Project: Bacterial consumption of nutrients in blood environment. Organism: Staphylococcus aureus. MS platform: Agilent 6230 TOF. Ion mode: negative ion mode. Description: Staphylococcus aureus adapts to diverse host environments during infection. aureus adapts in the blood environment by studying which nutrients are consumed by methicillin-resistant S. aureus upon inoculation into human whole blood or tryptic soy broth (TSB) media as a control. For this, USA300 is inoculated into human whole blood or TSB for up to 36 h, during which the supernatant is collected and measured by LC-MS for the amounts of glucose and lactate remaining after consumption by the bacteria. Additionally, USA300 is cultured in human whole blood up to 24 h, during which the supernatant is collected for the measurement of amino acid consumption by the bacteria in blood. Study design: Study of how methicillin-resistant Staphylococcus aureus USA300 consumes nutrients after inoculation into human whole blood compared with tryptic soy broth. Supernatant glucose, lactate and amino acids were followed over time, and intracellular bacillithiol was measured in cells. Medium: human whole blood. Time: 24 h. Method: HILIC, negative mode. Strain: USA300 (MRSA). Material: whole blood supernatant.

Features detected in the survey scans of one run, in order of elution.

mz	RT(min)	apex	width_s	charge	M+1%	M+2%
157.008	13.32	1.6e4	170	-	-	-
416.899	13.32	6.9e3	7	-	-	-
430.865	13.32	6.7e3	14	-	-	-
1023.555	13.34	5.8e3	10	-	-	-
416.893	13.37	6.0e3	6	-	-	-
1035.807	13.39	1.0e4	5	-	-	-
206.967	13.39	7.0e3	20	-	-	-
482.860	13.42	6.7e3	11	-	-	-
186.922	13.42	6.3e3	124	-	-	-
1022.566	13.45	8.7e3	15	1	68	-
250.953	13.47	1.1e4	19	-	-	-
205.960	13.47	6.9e3	63	-	-	-
368.903	13.47	6.3e3	16	-	-	-
508.860	13.47	6.2e3	23	-	-	-
281.007	13.52	1.0e4	148	-	-	-
178.951	13.54	1.6e4	91	-	-	-
266.937	13.55	1.0e4	15	-	-	-
98.966	13.55	9.7e3	6	-	-	-
306.928	13.55	8.8e3	10	-	-	-
216.944	13.55	7.4e3	6	-	-	-
446.879	13.55	5.9e3	24	-	-	-
217.019	13.57	6.7e3	39	-	-	-
266.977	13.57	6.3e3	13	-	-	-
262.922	13.59	6.7e3	6	-	-	-
338.903	13.59	6.3e3	46	-	-	-
281.938	13.59	6.0e3	105	-	-	-
334.927	13.60	1.3e4	85	-	-	-
90.134	13.62	1.5e4	8	-	-	-
111.870	13.62	1.2e4	9	-	-	-
250.959	13.62	9.9e3	89	-	-	-
209.972	13.64	1.9e4	149	-	-	-
308.928	13.65	8.6e3	48	-	-	-
446.888	13.65	6.0e3	17	-	-	-
160.971	13.67	8.3e3	11	-	-	-
186.969	13.70	9.6e3	30	-	-	-
273.953	13.70	6.9e3	34	-	-	-
220.958	13.72	1.0e4	37	-	-	-
216.946	13.72	7.6e3	10	-	-	-
206.965	13.72	6.9e3	25	-	-	-
118.932	13.72	6.0e3	32	-	-	-
196.949	13.74	1.1e4	69	-	-	-
63.987	13.74	6.8e3	41	-	-	-
416.902	13.74	6.7e3	35	-	-	-
398.896	13.74	5.8e3	27	-	-	-
430.865	13.74	5.8e3	17	-	-	-
326.910	13.75	8.0e3	46	-	-	-
306.928	13.79	9.1e3	14	-	-	-
362.913	13.80	6.4e3	9	-	-	-
474.858	13.80	6.2e3	36	-	-	-
262.923	13.82	6.5e3	43	-	-	-
1021.621	13.84	1.2e4	8	-	-	-
302.912	13.85	7.5e3	68	-	-	-
324.915	13.87	6.4e3	19	-	-	-
424.889	13.89	5.9e3	10	-	-	-
216.939	13.90	8.2e3	27	-	-	-
656.873	13.90	6.9e3	4	-	-	-
235.033	13.90	6.9e3	58	-	-	-
1038.006	13.92	9.1e3	38	-	-	-
232.927	13.94	1.6e4	57	-	-	-
342.993	13.94	6.4e3	42	-	-	-
362.899	13.94	6.2e3	12	-	-	-
178.843	13.95	7.9e3	32	-	-	-
235.033	13.95	7.1e3	56	-	-	-
550.843	13.95	6.3e3	28	-	-	-
436.877	13.97	6.1e3	65	-	-	-
290.939	13.99	1.0e4	24	-	-	-
340.918	13.99	6.4e3	20	-	-	-
231.955	14.00	7.7e3	46	-	-	-
258.923	14.02	7.5e3	29	-	-	-
111.866	14.04	1.3e4	30	-	-	-
194.958	14.05	2.4e4	29	-	-	-
374.906	14.05	7.6e3	92	-	-	-
430.863	14.05	6.3e3	31	-	-	-
192.970	14.07	2.4e4	81	-	-	-
408.893	14.07	8.4e3	108	-	-	-
156.963	14.07	7.0e3	64	-	-	-
175.967	14.10	6.8e3	12	-	-	-
296.933	14.10	6.4e3	10	-	-	-
234.915	14.14	6.8e3	69	-	-	-
388.882	14.15	6.7e3	43	-	-	-
306.928	14.17	8.5e3	19	-	-	-
137.005	14.17	8.4e3	7	-	-	-
394.899	14.17	7.4e3	12	-	-	-
398.896	14.17	6.2e3	7	-	-	-
1038.000	14.19	9.9e3	14	-	-	-
400.900	14.20	5.9e3	10	-	-	-
100.968	14.22	5.9e3	168	-	-	-
340.922	14.24	6.5e3	11	-	-	-
193.941	14.24	5.8e3	15	-	-	-
656.878	14.25	8.5e3	81	-	-	-
370.896	14.25	6.9e3	85	-	-	-
284.929	14.29	6.8e3	9	-	-	-
216.939	14.30	1.0e4	23	-	-	-
1038.015	14.30	8.0e3	6	-	-	-
308.923	14.30	7.3e3	18	-	-	-
273.951	14.30	6.9e3	46	-	-	-
194.935	14.34	2.2e4	19	-	-	-
362.908	14.34	6.5e3	10	-	-	-
266.936	14.34	6.3e3	7	-	-	-
434.871	14.34	6.2e3	51	-	-	-
206.963	14.35	5.9e3	16	-	-	-
306.930	14.37	9.3e3	7	-	-	-
290.936	14.37	9.1e3	15	-	-	-
350.926	14.37	8.4e3	83	-	-	-
196.949	14.39	1.1e4	46	-	-	-
240.938	14.39	6.1e3	13	-	-	-
194.970	14.40	2.1e4	19	-	-	-
217.020	14.40	6.9e3	32	-	-	-
370.899	14.40	6.5e3	17	-	-	-
446.883	14.40	5.8e3	27	-	-	-
281.009	14.42	9.0e3	10	-	-	-
482.866	14.45	7.4e3	127	-	-	-
258.920	14.47	6.7e3	11	-	-	-
240.941	14.47	6.3e3	10	-	-	-
322.912	14.47	6.2e3	36	-	-	-
220.958	14.49	1.0e4	43	-	-	-
294.948	14.49	6.5e3	36	-	-	-
181.975	14.50	6.2e3	19	-	-	-
338.902	14.50	6.2e3	25	-	-	-
178.843	14.50	5.8e3	39	-	-	-
90.138	14.52	1.6e4	17	-	-	-
98.968	14.52	1.1e4	73	-	-	-
400.905	14.54	7.2e3	10	-	-	-
193.942	14.54	6.7e3	9	-	-	-
1021.637	14.55	1.3e4	28	-	-	-
290.936	14.55	9.4e3	17	-	-	-
398.898	14.55	6.4e3	21	-	-	-
175.969	14.57	6.5e3	23	-	-	-
235.035	14.59	8.2e3	5	-	-	-
284.931	14.59	7.5e3	13	-	-	-
388.885	14.59	7.1e3	23	-	-	-
194.935	14.62	2.0e4	14	-	-	-
194.970	14.62	2.0e4	14	-	-	-
306.926	14.62	8.4e3	24	-	-	-
400.897	14.62	7.2e3	9	-	-	-
213.938	14.62	6.9e3	24	-	-	-
76.958	14.62	6.8e3	201	-	-	-
368.898	14.64	7.2e3	7	-	-	-
294.950	14.64	6.7e3	6	-	-	-
524.843	14.64	5.8e3	14	-	-	-
388.882	14.65	7.0e3	9	-	-	-
258.923	14.70	7.9e3	11	-	-	-
362.876	14.74	7.7e3	10	-	-	-
217.019	14.74	7.3e3	157	-	-	-
294.890	14.74	6.6e3	10	-	-	-
400.901	14.74	6.5e3	18	-	-	-
274.948	14.77	1.2e4	31	-	-	-
1037.994	14.77	1.0e4	14	-	-	-
231.957	14.79	7.4e3	16	-	-	-
194.956	14.80	2.1e4	16	-	-	-
656.873	14.80	7.5e3	16	-	-	-
306.929	14.82	8.0e3	17	-	-	-
290.933	14.84	8.3e3	14	-	-	-
296.943	14.84	7.3e3	18	-	-	-
63.987	14.84	6.6e3	88	-	-	-
308.924	14.85	6.6e3	24	-	-	-
340.922	14.87	6.7e3	40	-	-	-
90.137	14.90	1.6e4	22	-	-	-
231.954	14.90	7.4e3	28	-	-	-
524.839	14.90	6.4e3	22	-	-	-
452.864	14.90	5.9e3	36	-	-	-
111.867	14.92	1.3e4	9	-	-	-
234.914	14.92	6.9e3	42	-	-	-
98.967	14.94	9.8e3	63	-	-	-
137.004	14.94	9.2e3	84	-	-	-
217.022	14.94	6.9e3	28	-	-	-
211.965	14.94	6.7e3	13	-	-	-
240.935	14.94	6.5e3	18	-	-	-
258.921	14.97	8.0e3	16	-	-	-
566.825	14.97	6.8e3	92	-	-	-
222.949	14.97	6.6e3	21	-	-	-
284.931	14.99	7.4e3	17	-	-	-
269.130	15.00	5.9e3	86	-	-	-
194.935	15.02	2.2e4	8	-	-	-
388.881	15.02	7.1e3	14	-	-	-
193.939	15.04	6.7e3	36	-	-	-
178.842	15.07	7.3e3	39	-	-	-
436.875	15.07	6.9e3	23	-	-	-
111.870	15.09	1.3e4	8	-	-	-
376.901	15.09	5.9e3	41	-	-	-
235.033	15.10	6.7e3	46	-	-	-
398.899	15.10	6.2e3	45	-	-	-
198.964	15.12	1.1e4	226	-	-	-
234.912	15.12	7.2e3	23	-	-	-
250.962	15.15	9.2e3	20	-	-	-
1038.015	15.15	7.8e3	9	-	-	-
296.938	15.15	7.6e3	27	-	-	-
1038.002	15.22	8.6e3	4	-	-	-
326.909	15.24	8.3e3	104	-	-	-
550.846	15.24	6.3e3	45	-	-	-
362.934	15.27	7.7e3	10	-	-	-
175.967	15.29	7.5e3	21	-	-	-
294.890	15.29	6.2e3	40	-	-	-
63.985	15.30	7.7e3	45	-	-	-
374.908	15.30	6.8e3	25	-	-	-
284.931	15.32	6.3e3	25	-	-	-
508.853	15.32	5.9e3	15	-	-	-
514.861	15.34	5.9e3	17	-	-	-
296.933	15.35	7.0e3	13	-	-	-
430.864	15.35	6.8e3	40	-	-	-
111.866	15.37	1.3e4	24	-	-	-
544.836	15.37	5.8e3	35	-	-	-
656.879	15.44	7.9e3	24	-	-	-
1038.006	15.45	9.0e3	20	-	-	-
211.967	15.47	8.3e3	25	-	-	-
160.970	15.47	8.1e3	6	-	-	-
1021.628	15.50	1.3e4	8	-	-	-
294.948	15.54	8.4e3	32	-	-	-
366.915	15.54	6.7e3	10	-	-	-
262.925	15.55	7.2e3	22	-	-	-
310.929	15.57	3.0e4	285	-	-	-
322.922	15.57	7.5e3	11	-	-	-
452.861	15.57	5.9e3	8	-	-	-
508.861	15.59	7.2e3	109	-	-	-
340.923	15.59	6.5e3	10	-	-	-
430.867	15.59	6.1e3	9	-	-	-
474.860	15.60	6.9e3	42	-	-	-
266.935	15.60	5.8e3	14	-	-	-
454.853	15.60	5.8e3	24	-	-	-
414.883	15.62	1.1e4	101	-	-	-
160.974	15.62	1.0e4	38	-	-	-
388.886	15.62	9.6e3	437	-	-	-
460.869	15.62	6.8e3	49	-	-	-
356.914	15.64	1.1e4	262	-	-	-
175.964	15.64	8.3e3	28	-	-	-
190.931	15.64	7.4e3	94	-	-	-
544.840	15.64	7.1e3	11	-	-	-
476.854	15.64	6.9e3	97	-	-	-
528.839	15.64	5.9e3	25	-	-	-
346.903	15.65	8.2e3	40	-	-	-
398.901	15.67	7.0e3	44	-	-	-
484.863	15.67	6.5e3	54	-	-	-
400.902	15.69	7.2e3	60	-	-	-
216.937	15.70	1.1e4	85	-	-	-
306.927	15.74	1.0e4	100	-	-	-
294.894	15.74	7.1e3	19	-	-	-
456.864	15.74	6.5e3	20	-	-	-
209.963	15.75	1.7e4	10	-	-	-
90.133	15.75	1.4e4	9	-	-	-
412.902	15.75	8.7e3	11	-	-	-
411.910	15.75	8.0e3	11	-	-	-
474.869	15.75	5.8e3	6	-	-	-
111.863	15.77	1.2e4	10	-	-	-
294.945	15.79	7.1e3	9	-	-	-
318.926	15.79	6.1e3	21	-	-	-
338.902	15.80	7.1e3	51	-	-	-
407.901	15.80	6.3e3	32	-	-	-
584.810	15.80	6.0e3	16	-	-	-
362.881	15.82	1.3e4	30	-	-	-
231.955	15.82	7.2e3	75	-	-	-
258.920	15.85	9.3e3	39	-	-	-
486.864	15.85	6.0e3	29	-	-	-
246.938	15.85	6.0e3	21	-	-	-
368.896	15.87	1.1e4	108	-	-	-
196.952	15.90	1.1e4	38	-	-	-
284.939	15.90	8.0e3	17	-	-	-
234.915	15.90	7.7e3	30	-	-	-
262.927	15.90	7.6e3	19	-	-	-
354.912	15.92	6.8e3	18	-	-	-
145.047	15.92	6.0e3	233	-	-	-
444.880	15.94	6.2e3	17	-	-	-
90.135	15.97	1.4e4	8	-	-	-
322.920	15.97	8.1e3	95	-	-	-
258.924	15.97	7.5e3	11	-	-	-
205.960	15.97	7.4e3	29	-	-	-
318.933	15.97	6.7e3	9	-	-	-
1021.615	15.99	1.2e4	8	-	-	-
566.854	15.99	6.3e3	10	-	-	-
116.955	15.99	5.9e3	11	-	-	-
1022.587	16.00	8.5e3	6	-	-	-
222.946	16.00	6.2e3	9	-	-	-
422.864	16.00	6.1e3	22	-	-	-
212.957	16.04	1.2e4	26	-	-	-
289.943	16.04	9.1e3	37	-	-	-
490.871	16.04	6.9e3	5	-	-	-
484.865	16.04	5.9e3	10	-	-	-
143.984	16.04	5.8e3	133	-	-	-
240.932	16.05	9.3e3	36	-	-	-
352.915	16.05	6.9e3	15	-	-	-
206.958	16.07	7.0e3	17	-	-	-
506.857	16.07	7.0e3	12	-	-	-
63.985	16.07	5.9e3	52	-	-	-
362.934	16.09	8.8e3	21	-	-	-
470.867	16.09	6.5e3	35	-	-	-
534.851	16.09	5.8e3	5	-	-	-
512.826	16.09	5.8e3	49	-	-	-
414.887	16.10	8.5e3	93	-	-	-
312.908	16.10	7.6e3	37	-	-	-
436.874	16.10	7.0e3	25	-	-	-
500.853	16.12	7.4e3	83	-	-	-
374.907	16.14	8.3e3	73	-	-	-
205.960	16.14	8.1e3	18	-	-	-
250.962	16.15	1.2e4	62	-	-	-
175.964	16.17	7.6e3	45	-	-	-
466.873	16.17	7.5e3	86	-	-	-
358.910	16.17	6.5e3	7	-	-	-
98.965	16.19	9.7e3	59	-	-	-
252.936	16.19	8.9e3	18	-	-	-
308.924	16.20	7.9e3	93	-	-	-
484.873	16.20	7.7e3	12	-	-	-
474.871	16.22	6.7e3	27	-	-	-
362.889	16.24	1.4e4	7	-	-	-
160.974	16.24	8.7e3	13	-	-	-
284.942	16.24	8.2e3	12	-	-	-
236.944	16.24	6.9e3	24	-	-	-
340.918	16.24	5.8e3	8	-	-	-
424.883	16.25	6.9e3	14	-	-	-
456.868	16.25	6.6e3	27	-	-	-
448.859	16.25	5.9e3	64	-	-	-
490.877	16.27	8.7e3	13	-	-	-
294.897	16.27	7.7e3	17	-	-	-
444.888	16.27	7.7e3	24	-	-	-
398.905	16.29	9.3e3	41	-	-	-
294.946	16.29	7.6e3	21	-	-	-
195.935	16.29	6.1e3	26	-	-	-
352.920	16.30	8.0e3	14	-	-	-
290.999	16.30	7.8e3	76	-	-	-
484.866	16.30	7.7e3	9	-	-	-
335.927	16.30	6.0e3	31	-	-	-
544.831	16.30	6.0e3	72	-	-	-
116.951	16.35	6.4e3	13	-	-	-
90.136	16.37	1.4e4	13	-	-	-
326.906	16.37	6.3e3	39	-	-	-
396.904	16.37	6.0e3	11	-	-	-
358.905	16.37	5.9e3	12	-	-	-
538.826	16.37	5.9e3	57	-	-	-
1038.000	16.39	9.0e3	23	-	-	-
352.913	16.39	8.0e3	12	-	-	-
212.957	16.40	1.2e4	19	-	-	-
308.926	16.42	7.9e3	26	-	-	-
486.867	16.42	7.2e3	38	-	-	-
506.869	16.44	8.7e3	25	-	-	-
335.932	16.44	7.3e3	11	-	-	-
289.942	16.45	8.8e3	18	-	-	-
482.859	16.45	5.9e3	4	-	-	-
237.951	16.45	5.9e3	47	-	-	-
331.920	16.47	9.6e3	166	-	-	-
360.891	16.47	7.5e3	22	-	-	-
466.869	16.47	6.7e3	34	-	-	-
196.946	16.49	1.3e4	26	-	-	-
290.933	16.49	9.7e3	29	-	-	-
262.929	16.49	9.4e3	30	-	-	-
456.876	16.49	7.2e3	5	-	-	-
514.841	16.49	6.3e3	16	-	-	-
205.961	16.50	7.9e3	231	-	-	-
116.928	16.50	6.2e3	20	-	-	-
444.890	16.52	8.1e3	7	-	-	-
338.902	16.52	7.2e3	19	-	-	-
190.931	16.52	7.1e3	18	-	-	-
462.851	16.55	6.1e3	45	-	-	-
498.840	16.55	6.0e3	33	-	-	-
209.956	16.57	1.8e4	11	-	-	-
454.864	16.59	7.0e3	30	-	-	-
212.955	16.60	1.3e4	44	-	-	-
214.026	16.60	6.3e3	69	-	-	-
234.918	16.62	8.3e3	48	-	-	-
468.859	16.62	6.1e3	9	-	-	-
336.923	16.64	6.6e3	12	-	-	-
358.988	16.65	1.5e4	97	-	-	-
582.845	16.65	7.7e3	26	-	-	-
470.865	16.65	6.5e3	16	-	-	-
211.959	16.67	9.6e3	8	-	-	-
354.921	16.67	8.9e3	24	-	-	-
528.837	16.67	5.8e3	41	-	-	-
258.921	16.70	1.2e4	65	-	-	-
398.902	16.70	8.3e3	38	-	-	-
354.914	16.70	7.3e3	6	-	-	-
137.007	16.70	6.8e3	65	-	-	-
446.878	16.70	6.6e3	12	-	-	-
484.864	16.70	5.9e3	12	-	-	-
281.005	16.72	1.4e4	405	-	-	-
358.907	16.72	6.3e3	11	-	-	-
91.580	16.72	6.2e3	10	-	-	-
346.909	16.74	1.3e4	93	-	-	-
195.938	16.74	8.2e3	50	-	-	-
360.895	16.74	7.0e3	9	-	-	-
422.860	16.74	6.8e3	62	-	-	-
289.941	16.75	8.3e3	5	-	-	-
234.920	16.75	8.1e3	13	-	-	-
534.856	16.75	6.8e3	18	-	-	-
284.950	16.77	7.1e3	16	-	-	-
195.935	16.77	6.6e3	7	-	-	-
470.869	16.79	7.3e3	20	-	-	-
462.848	16.79	7.2e3	15	-	-	-
374.904	16.79	6.7e3	8	-	-	-
1038.001	16.80	9.1e3	8	-	-	-
299.934	16.80	6.2e3	37	-	-	-
128.968	16.82	1.9e4	105	-	-	-
209.933	16.82	1.8e4	6	-	-	-
209.969	16.82	1.7e4	6	-	-	-
354.922	16.82	9.2e3	15	-	-	-
306.924	16.84	9.8e3	35	-	-	-
484.872	16.84	6.6e3	29	-	-	-
155.004	16.85	2.8e4	16	-	-	-
196.949	16.85	1.2e4	18	-	-	-
486.869	16.85	7.6e3	24	-	-	-
294.946	16.85	7.4e3	14	-	-	-
424.888	16.85	6.6e3	62	-	-	-
206.959	16.85	6.5e3	25	-	-	-
544.836	16.87	7.2e3	21	-	-	-
